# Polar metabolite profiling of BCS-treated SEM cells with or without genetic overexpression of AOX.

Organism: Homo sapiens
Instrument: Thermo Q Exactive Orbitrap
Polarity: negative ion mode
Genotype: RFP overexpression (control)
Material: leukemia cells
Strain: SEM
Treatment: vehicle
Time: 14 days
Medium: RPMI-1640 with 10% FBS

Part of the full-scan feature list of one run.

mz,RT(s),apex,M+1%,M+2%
306.967,283,2.6e6,-,-
394.744,283,2.6e6,-,-
154.996,283,2.0e6,-,-
184.023,283,1.5e6,-,-
153.988,283,1.5e6,-,-
173.007,283,1.4e6,-,-
88.107,283,1.4e6,-,-
168.984,284,8.5e6,-,-
87.996,284,3.9e6,-,-
395.020,285,8.1e6,20,-
258.004,285,4.2e6,-,-
201.021,287,2.7e6,-,-
212.018,287,1.7e6,-,-
168.045,287,1.7e6,-,-
170.991,287,1.3e6,-,-
230.990,288,2.3e7,-,-
258.010,288,6.2e6,-,-
122.991,288,3.9e7,-,-
185.969,288,4.7e6,-,-
94.996,288,3.8e6,-,-
225.997,288,2.7e6,-,-
167.005,288,1.5e6,-,-
259.977,290,1.8e8,14,-
232.974,290,1.9e7,-,-
257.967,290,1.6e7,-,-
257.970,290,1.1e7,-,-
124.994,290,7.4e6,-,-
257.963,290,5.1e6,-,-
232.993,290,2.6e6,-,-
154.995,290,1.5e6,-,-
200.018,291,1.7e7,-,-
140.982,291,1.4e7,-,-
244.974,291,6.2e6,-,-
229.959,291,5.6e6,-,-
257.875,291,4.3e6,-,-
134.007,291,3.3e6,-,-
260.969,291,1.7e6,-,-
229.016,291,1.6e6,-,-
351.979,293,1.2e7,-,-
258.010,293,5.9e6,-,-
87.996,293,3.9e6,-,-
153.988,293,2.4e6,-,-
88.106,293,1.4e6,-,-
229.999,293,1.4e6,-,-
353.975,293,1.3e6,-,-
257.953,294,7.4e6,-,-
275.979,294,4.4e7,-,-
199.982,294,7.2e6,-,-
305.970,294,3.4e6,-,-
197.977,294,1.8e6,-,-
138.991,294,1.8e6,-,-
258.092,296,6.1e6,-,-
175.010,296,3.7e6,-,-
108.003,296,1.7e6,-,-
812.924,296,1.4e6,-,-
88.107,297,2.0e6,-,-
200.013,297,1.9e6,-,-
212.984,299,3.0e6,-,-
791.017,299,2.6e6,-,-
235.977,299,1.9e6,-,-
167.988,300,1.3e6,-,-
203.995,302,6.0e6,-,-
229.016,302,1.3e6,-,-
257.981,303,2.2e9,14,-
138.986,303,2.9e8,-,-
229.987,303,1.9e8,-,-
197.987,303,1.5e8,-,-
122.991,303,3.7e7,-,-
303.974,303,3.6e7,-,-
261.980,303,2.0e7,-,-
213.992,303,1.1e7,-,-
256.973,303,3.7e6,-,-
214.987,303,2.5e6,-,-
123.986,303,1.8e6,-,-
277.995,305,4.3e6,-,-
174.099,305,1.4e6,-,-
228.008,305,1.3e6,-,-
258.010,306,6.4e6,-,-
88.106,306,1.9e6,-,-
257.995,307,1.4e7,-,-
87.996,307,4.8e6,-,-
94.996,307,3.4e6,-,-
153.988,307,2.3e6,-,-
205.974,307,2.1e6,-,-
260.969,307,1.8e6,-,-
188.984,307,1.6e6,-,-
184.023,307,1.4e6,-,-
278.983,307,1.3e6,-,-
216.979,309,6.2e6,-,-
139.985,309,2.4e6,-,-
353.974,309,1.6e6,-,-
306.949,310,1.9e6,-,-
257.938,310,1.6e6,-,-
259.984,310,2.3e8,9,-
110.991,310,2.9e7,-,-
233.982,310,1.5e7,14,-
217.986,310,7.4e6,-,-
151.981,310,7.1e6,-,-
257.868,310,4.9e6,-,-
395.168,310,4.6e6,-,-
307.003,310,2.6e6,-,-
262.983,310,2.3e6,-,-
138.991,310,2.3e6,-,-
395.020,312,9.3e6,-,-
395.948,312,5.2e6,-,-
273.976,312,4.1e7,-,-
395.000,312,5.8e6,-,-
204.979,312,5.3e6,-,-
87.996,312,4.9e6,-,-
177.979,312,3.2e6,-,-
189.992,312,2.1e6,-,-
395.008,313,6.1e6,-,-
124.987,313,2.5e6,-,-
153.988,313,2.2e6,-,-
259.970,315,2.6e6,-,-
154.995,315,1.7e6,-,-
200.013,315,1.7e6,-,-
305.978,315,1.4e6,-,-
87.885,316,1.8e7,-,-
309.984,316,5.6e6,-,-
201.002,316,2.5e6,-,-
395.941,318,2.3e6,-,-
88.106,318,2.1e6,-,-
206.990,318,1.8e6,-,-
352.970,319,7.5e6,-,-
262.988,319,4.0e6,-,-
243.985,319,1.4e6,-,-
228.008,319,1.4e6,-,-
169.992,321,1.5e8,-,-
231.990,321,2.0e7,-,-
205.987,321,1.4e7,-,-
155.000,321,1.2e7,-,-
257.992,321,1.2e7,-,-
174.984,321,8.9e6,-,-
154.985,321,7.8e6,-,-
87.996,321,5.9e6,-,-
277.975,321,5.6e6,-,-
230.981,321,5.2e6,-,-
201.992,321,4.5e6,-,-
275.972,321,4.4e6,-,-
152.985,321,2.2e6,-,-
212.017,321,1.9e6,-,-
202.987,321,1.6e6,-,-
139.029,321,1.3e6,-,-
138.020,322,2.8e7,-,-
171.988,322,7.4e6,-,-
232.985,322,2.5e6,-,-
207.982,322,1.9e6,-,-
197.481,322,1.8e6,-,-
167.988,322,1.5e6,-,-
168.045,322,1.4e6,-,-
261.204,323,2.2e6,-,-
335.016,323,1.6e6,-,-
139.989,324,2.0e7,9,-
257.996,324,1.4e7,-,-
398.958,324,5.5e6,-,-
197.977,324,1.9e6,-,-
138.968,324,1.8e6,-,-
278.983,324,1.3e6,-,-
257.945,325,2.6e6,-,-
87.885,325,1.9e7,-,-
231.982,325,1.8e7,-,-
227.005,325,1.4e7,-,-
154.996,325,1.7e6,-,-
243.989,325,1.5e6,-,-
394.912,326,1.1e7,-,-
106.996,326,3.1e6,-,-
261.973,326,2.8e6,-,-
153.989,326,2.6e6,-,-
262.988,326,2.2e6,-,-
229.016,326,1.8e6,-,-
246.985,326,1.7e6,-,-
78.905,326,1.5e6,-,-
394.743,328,2.9e6,-,-
257.864,328,2.1e6,-,-
791.945,328,1.6e8,-,-
794.939,328,1.2e7,-,-
791.017,328,3.7e6,-,-
88.107,328,2.9e6,-,-
258.977,328,2.4e6,-,-
152.984,328,2.2e6,-,-
153.992,329,1.3e7,-,-
257.970,329,1.0e7,-,-
308.990,329,5.5e6,-,-
306.967,329,3.9e6,-,-
198.002,329,2.2e6,-,-
198.990,331,1.2e7,-,-
172.023,331,7.7e6,-,-
87.883,331,6.4e6,-,-
197.977,331,1.8e6,-,-
305.978,331,1.3e6,-,-
394.965,332,2.5e9,17,8
306.985,332,3.7e8,13,-
260.992,332,2.8e7,15,-
276.988,332,1.5e7,-,-
321.984,332,4.9e6,-,-
395.925,332,1.9e6,-,-
790.942,332,4.6e8,-,-
153.997,332,1.7e8,-,-
170.995,332,1.0e7,-,-
